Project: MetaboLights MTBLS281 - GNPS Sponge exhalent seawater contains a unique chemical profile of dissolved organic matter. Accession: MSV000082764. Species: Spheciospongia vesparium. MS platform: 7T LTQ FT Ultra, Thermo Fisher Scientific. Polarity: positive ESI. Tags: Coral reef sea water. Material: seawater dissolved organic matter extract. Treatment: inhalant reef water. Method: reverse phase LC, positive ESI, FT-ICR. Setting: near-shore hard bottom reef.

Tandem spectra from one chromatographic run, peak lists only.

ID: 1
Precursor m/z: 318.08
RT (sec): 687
m/z (Th)	I
151.961	0.303
166.988	1.000
178.969	0.223
256.149	0.027
257.263	0.021
258.087	0.022
272.075	0.078
273.155	0.026
274.134	0.044
276.220	0.024
282.051	0.045
290.046	0.034
300.008	0.435
301.100	0.072

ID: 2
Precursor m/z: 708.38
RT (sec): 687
m/z (Th)	I
580.130	0.050
582.238	0.051
640.675	0.056
646.379	0.061
654.139	0.056
661.354	0.079
662.253	0.110
664.268	0.225
665.419	0.062
672.153	0.185
673.040	0.093
676.262	0.076
677.442	0.054
680.319	0.047
690.102	1.000
690.745	0.213
691.272	0.164
699.502	0.095

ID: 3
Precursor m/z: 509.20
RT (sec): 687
m/z (Th)	I
411.232	0.036
429.310	0.054
445.229	0.065
446.267	0.028
447.130	0.055
447.990	0.029
449.047	0.034
455.185	0.027
463.137	0.082
463.823	0.045
465.108	0.094
473.134	0.180
474.106	0.059
490.272	0.085
491.129	1.000
492.187	0.213
499.707	0.069
500.653	0.042

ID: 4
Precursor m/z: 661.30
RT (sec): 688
m/z (Th)	I
269.332	0.031
386.165	0.031
563.305	0.032
580.068	0.026
581.385	0.039
599.059	0.060
600.168	0.044
607.206	0.032
615.338	0.126
616.130	0.039
617.314	0.103
621.731	0.031
625.238	0.169
626.016	0.064
642.548	0.060
643.171	1.000
644.147	0.200
646.190	0.027

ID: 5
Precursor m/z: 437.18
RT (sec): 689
m/z (Th)	I
354.958	0.029
373.259	0.051
374.204	0.036
375.206	0.043
376.281	0.031
377.098	0.058
383.109	0.062
391.094	0.131
392.073	0.070
393.163	0.092
400.391	0.042
401.118	0.163
402.190	0.037
405.150	0.037
409.021	0.048
418.265	0.234
419.105	1.000
420.126	0.238

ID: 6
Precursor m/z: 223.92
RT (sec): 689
m/z (Th)	I
121.025	0.046
134.995	0.059
154.079	0.045
163.101	0.165
164.085	0.069
164.972	0.149
166.132	0.131
177.038	0.180
177.993	0.140
178.940	0.087
180.018	0.108
180.959	0.112
182.046	0.044
195.145	0.117
196.108	0.076
205.113	0.989
206.048	1.000
207.190	0.080

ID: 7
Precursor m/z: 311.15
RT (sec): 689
m/z (Th)	I
231.088	0.026
233.053	0.023
246.962	0.056
251.007	0.064
253.058	0.020
257.225	0.028
265.006	0.275
266.049	0.034
267.056	0.082
269.150	0.030
275.099	0.166
279.059	0.027
283.067	0.050
292.985	1.000
294.155	0.059

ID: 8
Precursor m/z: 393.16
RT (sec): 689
m/z (Th)	I
287.205	0.031
295.118	0.025
311.245	0.025
329.057	0.060
331.239	0.061
332.070	0.026
333.165	0.043
335.148	0.022
347.163	0.157
348.101	0.029
349.146	0.138
357.099	0.175
361.159	0.034
365.205	0.040
374.383	0.069
375.069	1.000
376.160	0.106
384.060	0.081

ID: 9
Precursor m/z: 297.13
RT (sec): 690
m/z (Th)	I
219.232	0.045
222.130	0.030
223.238	0.047
225.080	0.030
233.074	0.075
235.016	0.034
237.139	0.076
238.092	0.046
250.193	0.044
251.160	0.161
253.172	0.058
255.100	0.029
260.977	0.123
265.078	0.040
269.070	0.113
278.238	0.162
279.030	1.000
280.105	0.105

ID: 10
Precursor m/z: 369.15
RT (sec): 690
m/z (Th)	I
287.068	0.020
305.094	0.036
307.147	0.039
308.124	0.025
309.065	0.021
322.211	0.058
323.075	0.122
324.103	0.061
325.194	0.045
326.095	0.025
332.217	0.035
333.088	0.165
334.117	0.038
336.952	0.053
341.290	0.026
350.210	0.197
351.123	1.000
352.071	0.148

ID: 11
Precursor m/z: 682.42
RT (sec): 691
m/z (Th)	I
528.427	0.033
575.056	0.038
592.313	0.040
602.219	0.040
620.318	0.083
622.392	0.041
624.362	0.038
628.316	0.073
636.349	0.047
638.141	0.177
639.188	0.046
646.285	0.214
647.131	0.068
650.207	0.040
664.169	1.000
665.223	0.246
666.681	0.035
672.770	0.086

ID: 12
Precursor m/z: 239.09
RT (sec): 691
m/z (Th)	I
112.093	0.035
123.029	0.072
151.146	0.024
152.995	0.957
163.078	0.033
166.911	0.038
168.809	0.033
175.100	0.045
178.943	0.107
181.052	0.043
193.058	0.213
195.158	0.054
197.018	0.102
203.122	0.086
207.119	0.038
211.113	0.070
221.056	1.000
221.971	0.066

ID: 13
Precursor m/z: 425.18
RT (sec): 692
m/z (Th)	I
343.143	0.061
347.141	0.037
361.070	0.045
362.199	0.040
363.162	0.040
365.236	0.079
379.153	0.115
380.084	0.087
381.194	0.075
388.351	0.035
389.073	0.158
390.139	0.036
393.027	0.040
394.275	0.045
397.142	0.048
406.223	0.701
407.087	1.000
408.226	0.231

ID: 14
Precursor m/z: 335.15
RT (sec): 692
m/z (Th)	I
245.038	0.021
253.112	0.021
256.961	0.024
261.101	0.026
271.127	0.062
273.094	0.039
275.043	0.086
289.052	0.162
290.149	0.025
291.187	0.081
293.022	0.047
299.124	0.173
306.992	0.045
316.188	0.082
317.027	1.000
318.131	0.117

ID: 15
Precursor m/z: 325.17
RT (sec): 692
m/z (Th)	I
212.091	0.031
237.173	0.034
261.079	0.068
263.078	0.035
265.247	0.032
268.151	0.495
269.093	0.438
279.103	0.224
280.083	0.042
281.123	0.068
282.093	0.033
289.094	0.207
290.013	0.033
293.158	0.038
297.116	0.084
306.228	0.051
307.051	1.000
307.965	0.139

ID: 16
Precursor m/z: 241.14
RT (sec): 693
m/z (Th)	I
181.062	0.033
194.969	0.102
197.191	0.026
199.083	0.038
205.157	0.053
208.999	0.024
213.023	0.070
222.978	1.000
224.022	0.042

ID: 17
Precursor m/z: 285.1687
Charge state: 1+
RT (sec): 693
m/z (Th)	I
161.036	0.033
173.032	0.036
174.979	0.026
185.078	0.027
195.020	0.046
206.994	0.271
215.089	0.032
220.960	0.036
225.113	0.084
226.187	0.039
239.120	0.111
240.092	0.054
241.091	0.117
243.108	0.041
249.186	0.066
256.987	0.137
267.056	1.000
268.127	0.132

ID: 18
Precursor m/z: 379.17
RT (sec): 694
m/z (Th)	I
297.177	0.036
305.171	0.024
315.105	0.049
317.111	0.037
318.275	0.022
319.123	0.032
325.127	0.032
333.013	0.119
334.171	0.041
335.227	0.057
337.196	0.022
342.987	0.184
344.203	0.024
346.990	0.025
351.237	0.042
360.191	0.092
361.082	1.000
362.108	0.092

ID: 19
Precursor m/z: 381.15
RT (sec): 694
m/z (Th)	I
241.282	0.022
259.265	0.031
303.118	0.030
307.195	0.028
317.193	0.041
319.241	0.049
320.082	0.020
320.972	0.027
335.147	0.105
336.210	0.033
337.110	0.095
345.020	0.153
346.061	0.020
349.179	0.035
362.333	0.093
363.066	1.000
364.036	0.076
381.155	0.095

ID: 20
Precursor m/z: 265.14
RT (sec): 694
m/z (Th)	I
177.099	0.025
187.087	0.026
189.044	0.028
190.954	0.024
201.160	0.038
204.170	0.024
205.028	0.099
207.022	0.057
209.094	0.028
219.054	0.219
220.174	0.057
221.141	0.048
222.105	0.029
223.062	0.057
229.050	0.123
237.035	0.109
247.075	1.000
248.100	0.104

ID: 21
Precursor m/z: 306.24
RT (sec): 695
m/z (Th)	I
112.001	0.029
166.033	0.037
180.054	1.000
246.092	0.034
260.087	0.069
261.141	0.038
262.142	0.047
263.018	0.021
264.213	0.025
270.070	0.032
278.072	0.029
288.016	0.388
289.039	0.102

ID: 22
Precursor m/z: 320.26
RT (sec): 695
m/z (Th)	I
120.992	0.025
234.174	0.025
256.311	0.043
258.110	0.055
259.073	0.040
260.292	0.039
261.160	0.035
274.124	0.139
275.122	0.041
276.283	0.454
277.213	0.029
278.147	0.068
284.127	0.114
285.206	0.043
288.135	0.063
292.081	0.070
302.089	1.000
303.134	0.164

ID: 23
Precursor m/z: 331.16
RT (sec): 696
m/z (Th)	I
231.097	0.039
239.248	0.028
243.210	0.035
245.174	0.082
266.953	0.058
269.040	0.025
271.104	0.127
272.166	0.029
285.084	0.141
286.113	0.046
287.169	0.081
288.151	0.035
295.086	0.115
299.019	0.031
303.085	0.085
312.997	1.000
314.094	0.064
316.254	0.086

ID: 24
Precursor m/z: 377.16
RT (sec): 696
m/z (Th)	I
297.033	0.022
313.032	0.051
315.113	0.076
316.171	0.034
317.124	0.055
323.095	0.024
331.075	0.162
332.034	0.053
333.232	0.063
340.204	0.037
341.056	0.150
342.123	0.023
345.096	0.032
349.216	0.025
358.248	0.240
359.099	1.000
360.125	0.111
368.066	0.027

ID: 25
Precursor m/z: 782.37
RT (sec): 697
m/z (Th)	I
354.967	0.059
446.284	0.063
457.379	0.063
627.972	0.062
658.419	0.061
702.328	0.474
706.395	0.065
709.943	0.071
710.660	0.080
718.871	0.082
720.106	0.093
738.211	0.485
746.291	0.195
747.379	0.106
763.686	0.289
764.262	1.000
764.893	0.166
773.575	0.140

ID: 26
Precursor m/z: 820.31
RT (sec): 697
m/z (Th)	I
571.314	0.046
602.903	0.049
630.113	0.047
718.431	0.059
720.368	0.051
730.469	0.057
756.558	0.115
758.547	0.073
761.536	0.060
765.286	0.065
768.859	0.059
776.249	0.256
777.109	0.073
783.949	0.203
785.173	0.065
802.086	1.000
803.015	0.248
811.030	0.081

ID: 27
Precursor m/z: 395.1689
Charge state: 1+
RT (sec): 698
m/z (Th)	I
215.070	0.024
313.159	0.026
321.032	0.027
331.149	0.088
332.280	0.031
333.169	0.081
334.976	0.033
341.186	0.047
349.216	0.196
350.208	0.069
351.173	0.116
352.214	0.027
359.069	0.205
363.142	0.025
367.260	0.064
376.261	0.051
377.127	1.000
378.015	0.173

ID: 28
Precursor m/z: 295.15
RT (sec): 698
m/z (Th)	I
177.086	0.021
179.020	0.024
181.065	0.025
189.135	0.040
231.040	0.075
233.223	0.027
235.087	0.075
249.048	0.191
250.024	0.033
251.034	0.038
253.038	0.038
259.108	0.131
263.012	0.034
267.202	0.050
276.122	0.057
277.087	1.000
277.999	0.067

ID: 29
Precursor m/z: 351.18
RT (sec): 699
m/z (Th)	I
287.121	0.042
289.198	0.032
290.142	0.027
291.080	0.053
292.908	0.026
297.161	0.026
303.155	0.026
305.077	0.152
306.170	0.049
307.016	0.058
307.996	0.038
309.134	0.026
315.058	0.184
319.097	0.031
323.141	0.048
332.207	0.078
333.067	1.000
334.094	0.083

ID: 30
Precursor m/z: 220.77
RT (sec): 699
m/z (Th)	I
136.990	0.053
150.997	0.053
159.057	0.050
160.010	0.044
161.033	0.126
164.075	0.080
174.012	0.135
175.111	0.216
176.071	0.065
177.044	0.112
178.103	0.228
179.014	0.215
184.982	0.062
192.046	0.161
193.115	0.148
201.970	0.912
203.066	1.000
204.097	0.102

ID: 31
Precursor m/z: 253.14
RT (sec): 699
m/z (Th)	I
175.123	0.028
178.918	0.024
189.018	0.036
191.081	0.031
193.105	0.055
197.085	0.058
207.045	0.106
208.980	0.040
211.171	0.037
217.058	0.112
225.072	0.085
234.164	0.040
235.049	1.000
236.087	0.055

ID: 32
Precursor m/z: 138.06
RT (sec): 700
m/z (Th)	I
68.883	0.046
80.966	0.026
96.003	1.000
96.934	0.255
109.002	0.049
109.966	0.389
119.932	0.485
121.030	0.126
122.973	0.021

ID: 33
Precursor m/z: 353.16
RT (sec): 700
m/z (Th)	I
264.087	0.038
278.307	0.046
279.124	0.025
289.115	0.047
291.051	0.037
293.173	0.042
299.152	0.034
306.317	0.029
307.069	0.142
308.018	0.053
309.062	0.061
317.041	0.168
318.088	0.028
321.029	0.025
325.087	0.064
334.181	0.135
335.062	1.000
336.118	0.135

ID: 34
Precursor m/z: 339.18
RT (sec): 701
m/z (Th)	I
246.901	0.026
250.849	0.022
261.167	0.024
267.120	0.024
275.097	0.039
277.154	0.055
279.118	0.056
293.104	0.139
293.998	0.046
295.207	0.055
296.060	0.020
303.105	0.154
307.071	0.039
311.099	0.045
320.192	0.036
321.096	1.000
322.058	0.103
329.659	0.022

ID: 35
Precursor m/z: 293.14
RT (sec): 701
m/z (Th)	I
175.094	0.032
191.137	0.033
212.945	0.029
219.023	0.042
229.075	0.057
231.213	0.042
232.023	0.040
233.120	0.090
247.104	0.161
248.120	0.065
249.063	0.098
251.081	0.079
256.998	0.104
260.938	0.048
265.165	0.060
274.303	0.201
275.075	1.000
276.080	0.078

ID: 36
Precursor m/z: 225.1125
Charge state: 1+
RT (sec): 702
m/z (Th)	I
108.987	0.072
122.960	0.047
125.054	0.031
147.133	0.024
149.119	0.041
165.025	0.132
166.975	0.306
179.080	0.108
181.112	0.024
182.189	0.052
183.121	0.083
189.083	0.103
193.096	0.029
196.195	0.023
197.134	0.094
206.105	0.047
207.062	1.000
208.084	0.047

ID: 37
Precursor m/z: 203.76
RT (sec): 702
m/z (Th)	I
125.949	0.416
138.057	0.051
139.102	0.071
143.112	0.048
144.956	0.059
146.960	0.094
157.049	0.070
157.999	0.076
159.047	0.046
159.960	0.085
161.055	0.272
162.085	0.133
167.898	0.325
175.021	0.279
176.079	0.185
185.047	0.371
186.001	1.000
186.949	0.075

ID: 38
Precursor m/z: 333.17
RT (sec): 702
m/z (Th)	I
243.159	0.029
247.176	0.022
255.106	0.020
258.996	0.024
261.162	0.027
269.065	0.041
271.143	0.031
273.125	0.065
279.036	0.029
287.083	0.173
288.135	0.034
289.169	0.106
297.099	0.113
305.168	0.070
315.045	1.000
316.070	0.081

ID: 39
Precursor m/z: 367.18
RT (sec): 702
m/z (Th)	I
289.103	0.032
303.050	0.040
304.245	0.035
305.184	0.031
307.070	0.053
308.099	0.022
313.126	0.029
320.137	0.027
321.042	0.112
322.258	0.053
323.134	0.062
324.094	0.036
331.117	0.188
335.113	0.035
339.068	0.022
348.158	0.217
349.037	1.000
350.045	0.152

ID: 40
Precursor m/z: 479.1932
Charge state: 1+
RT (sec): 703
m/z (Th)	I
399.144	0.031
415.050	0.056
416.117	0.038
417.255	0.070
418.257	0.032
419.142	0.050
425.221	0.047
433.099	0.160
434.092	0.093
435.239	0.165
436.057	0.035
442.216	0.043
443.093	0.207
444.161	0.032
451.223	0.051
460.268	0.431
461.117	1.000
462.244	0.142

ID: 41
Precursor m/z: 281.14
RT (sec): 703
m/z (Th)	I
189.146	0.026
199.040	0.026
203.229	0.024
207.163	0.047
216.995	0.045
219.074	0.045
221.148	0.093
225.276	0.031
235.111	0.205
235.999	0.043
237.069	0.075
238.162	0.023
239.081	0.038
245.105	0.162
253.121	0.089
262.161	0.061
263.086	1.000
264.132	0.097

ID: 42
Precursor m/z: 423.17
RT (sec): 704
m/z (Th)	I
140.071	0.038
341.249	0.050
345.242	0.028
359.078	0.055
361.180	0.050
362.240	0.046
363.212	0.051
373.220	0.034
377.091	0.160
378.125	0.079
379.095	0.127
386.356	0.053
387.077	0.206
395.091	0.028
404.197	0.320
405.184	1.000
406.116	0.146
414.690	0.077

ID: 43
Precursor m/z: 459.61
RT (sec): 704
m/z (Th)	I
296.202	0.042
313.231	0.055
325.186	0.051
395.180	0.040
397.180	0.107
404.918	0.037
413.147	0.146
414.029	0.119
415.177	0.109
416.053	0.062
417.077	0.038
423.058	0.164
424.098	0.125
428.102	0.048
441.091	1.000
442.242	0.532
443.172	0.038
450.020	0.051

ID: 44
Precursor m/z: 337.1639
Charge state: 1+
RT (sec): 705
m/z (Th)	I
237.016	0.030
255.144	0.036
258.990	0.036
263.053	0.031
273.217	0.043
275.099	0.066
277.091	0.070
279.059	0.026
283.193	0.031
291.124	0.133
292.042	0.039
293.177	0.058
301.021	0.183
305.230	0.026
309.216	0.038
318.259	0.129
319.073	1.000
320.074	0.099

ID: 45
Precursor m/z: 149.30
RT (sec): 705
m/z (Th)	I
82.994	0.025
86.871	0.028
92.976	0.186
105.944	0.027
107.078	0.376
108.035	0.169
120.984	1.000
127.881	0.020
130.990	0.552
132.070	0.145

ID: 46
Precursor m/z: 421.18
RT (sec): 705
m/z (Th)	I
217.188	0.028
323.135	0.032
357.074	0.073
359.156	0.073
361.205	0.083
367.026	0.037
374.303	0.035
375.179	0.111
376.307	0.047
377.208	0.143
384.465	0.034
385.097	0.167
386.210	0.035
393.180	0.048
402.279	0.162
403.171	1.000
404.108	0.164
412.409	0.040

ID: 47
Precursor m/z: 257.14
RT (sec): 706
m/z (Th)	I
183.016	0.035
193.016	0.034
197.063	0.112
198.000	0.040
200.961	0.040
202.963	0.028
211.111	0.155
212.119	0.034
213.141	0.067
214.108	0.080
215.118	0.069
221.072	0.069
225.092	0.052
229.077	0.169
237.964	0.045
238.982	1.000
239.950	0.201
242.081	0.052

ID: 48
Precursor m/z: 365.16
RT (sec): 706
m/z (Th)	I
140.009	0.073
179.084	0.040
207.088	0.036
301.106	0.043
303.210	0.052
305.239	0.036
311.232	0.025
318.263	0.054
319.111	0.118
320.139	0.072
321.130	0.075
328.086	0.040
329.117	0.203
330.067	0.024
337.056	0.032
346.144	0.233
347.118	1.000
348.050	0.091

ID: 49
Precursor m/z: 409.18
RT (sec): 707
m/z (Th)	I
319.217	0.026
345.244	0.056
347.283	0.051
349.017	0.053
355.204	0.055
363.013	0.230
364.125	0.080
365.091	0.075
366.119	0.027
367.169	0.036
373.107	0.163
374.071	0.032
377.136	0.055
380.998	0.061
390.238	0.116
391.127	1.000
392.079	0.170
400.749	0.032

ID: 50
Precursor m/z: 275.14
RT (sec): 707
m/z (Th)	I
108.015	0.076
127.000	0.071
135.969	0.429
138.029	0.115
152.056	0.145
211.169	0.042
215.125	0.087
218.998	0.033
229.052	0.150
230.008	0.072
231.095	0.119
232.083	0.113
233.031	0.101
238.986	0.068
242.075	0.054
247.205	0.282
257.146	1.000
258.115	0.499

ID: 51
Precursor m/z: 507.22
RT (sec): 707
m/z (Th)	I
424.953	0.027
427.053	0.035
428.944	0.035
443.277	0.036
445.251	0.068
446.967	0.051
448.183	0.031
453.243	0.043
461.024	0.095
462.333	0.035
463.113	0.143
464.125	0.039
471.165	0.214
472.226	0.051
475.233	0.047
488.316	0.086
489.123	1.000
490.065	0.215

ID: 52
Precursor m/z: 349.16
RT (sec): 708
m/z (Th)	I
229.261	0.022
245.143	0.029
271.035	0.023
277.074	0.026
285.096	0.064
287.144	0.056
288.967	0.052
295.124	0.033
303.081	0.138
304.115	0.052
305.148	0.091
313.080	0.160
317.078	0.049
321.031	0.026
331.065	1.000
332.036	0.068
339.892	0.020

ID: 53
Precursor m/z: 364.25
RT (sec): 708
m/z (Th)	I
140.127	0.178
179.078	0.058
206.995	0.082
292.153	0.023
300.007	0.051
302.193	0.028
303.110	0.027
304.069	0.046
318.073	0.163
319.079	0.086
320.104	0.142
327.087	0.022
328.095	0.120
329.039	0.072
336.208	0.033
345.103	0.055
346.077	1.000
347.037	0.403

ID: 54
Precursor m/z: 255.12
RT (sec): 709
m/z (Th)	I
167.197	0.023
180.196	0.100
181.135	0.028
194.233	0.028
195.054	0.073
197.091	0.029
199.030	0.027
209.000	0.188
210.171	0.038
211.046	0.026
212.082	0.035
213.029	0.046
219.187	0.085
222.986	0.052
227.076	0.126
236.178	0.053
237.066	1.000
238.057	0.065

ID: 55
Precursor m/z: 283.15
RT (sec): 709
m/z (Th)	I
134.118	0.029
207.155	0.039
211.090	0.081
223.174	0.052
225.133	0.025
236.098	0.024
237.049	0.200
239.122	0.085
240.075	0.034
241.192	0.087
247.030	0.085
251.238	0.026
253.171	0.028
255.183	0.096
256.130	0.028
264.281	0.032
265.082	1.000
266.133	0.083

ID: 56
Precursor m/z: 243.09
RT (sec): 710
m/z (Th)	I
172.071	1.000
197.045	0.057
198.038	0.657
198.966	0.021
199.999	0.741
200.920	0.028
206.990	0.023
215.140	0.056
216.054	0.102
224.189	0.021
225.053	0.197
226.057	0.325

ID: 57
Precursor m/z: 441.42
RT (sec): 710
m/z (Th)	I
301.118	0.029
359.251	0.030
361.134	0.034
379.182	0.054
382.250	0.036
383.138	0.032
387.407	0.030
395.183	0.153
396.113	0.059
397.098	0.114
398.417	0.068
405.155	0.213
406.156	0.102
409.873	0.033
412.959	0.047
423.064	1.000
424.051	0.599
424.916	0.029

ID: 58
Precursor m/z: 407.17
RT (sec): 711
m/z (Th)	I
217.139	0.036
283.116	0.030
327.241	0.031
333.056	0.040
335.130	0.037
343.023	0.056
345.069	0.058
347.194	0.040
353.103	0.049
361.183	0.157
362.138	0.050
363.197	0.080
371.063	0.208
379.221	0.033
388.185	0.057
389.049	1.000
390.108	0.109
397.484	0.034

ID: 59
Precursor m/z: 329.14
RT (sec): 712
m/z (Th)	I
241.038	0.029
255.100	0.020
265.059	0.047
269.031	0.050
271.078	0.029
283.083	0.108
284.042	0.033
285.060	0.095
287.066	0.037
293.051	0.122
294.158	0.032
296.853	0.033
301.127	0.069
311.117	1.000
311.924	0.136

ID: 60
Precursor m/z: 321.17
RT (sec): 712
m/z (Th)	I
233.045	0.034
239.099	0.027
242.966	0.043
247.156	0.028
257.151	0.071
259.086	0.079
261.167	0.079
263.139	0.028
275.087	0.142
276.144	0.040
277.060	0.068
279.067	0.025
284.945	0.132
288.909	0.038
293.002	0.076
303.075	1.000
304.164	0.099
